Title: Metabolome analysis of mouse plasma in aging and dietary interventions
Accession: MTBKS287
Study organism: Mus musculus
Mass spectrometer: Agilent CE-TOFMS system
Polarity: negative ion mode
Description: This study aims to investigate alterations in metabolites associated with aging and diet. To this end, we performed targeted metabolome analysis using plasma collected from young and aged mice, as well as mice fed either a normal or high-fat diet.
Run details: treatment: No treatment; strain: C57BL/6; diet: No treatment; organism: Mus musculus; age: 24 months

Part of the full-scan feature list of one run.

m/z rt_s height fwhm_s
682.021 1097 1.4e3 12
150.047 1097 1.4e3 9
72.997 1097 1.3e3 6
60.636 1098 3.4e3 10
61.509 1098 1.7e3 5
89.027 1098 1.6e3 13
92.195 1098 5.2e3 5
77.022 1098 1.9e3 11
58.882 1099 4.1e3 11
120.555 1099 3.7e3 5
60.790 1099 2.8e3 5
61.094 1100 3.1e3 3
120.958 1101 2.4e3 5
121.232 1101 2.1e3 4
92.822 1102 1.3e3 13
60.278 1102 5.6e3 5
120.344 1102 4.9e3 5
194.988 1103 3.2e3 10
120.990 1103 2.3e3 5
92.637 1103 1.5e3 7
60.166 1104 6.7e3 24
58.864 1104 4.2e3 10
60.559 1104 3.8e3 5
118.438 1104 1.9e3 6
61.956 1104 1.3e3 7
60.763 1104 3.0e3 6
144.995 1104 2.5e3 47
60.405 1105 4.5e3 6
60.935 1105 2.5e3 9
65.998 1105 1.5e3 14
194.983 1106 3.1e3 6
92.190 1106 4.8e3 4
134.043 1106 3.0e3 43
89.024 1106 1.4e3 8
58.633 1107 3.7e3 7
61.235 1107 2.1e3 5
118.900 1107 1.8e3 4
58.891 1108 4.0e3 8
61.641 1108 1.6e3 5
122.125 1108 1.3e3 4
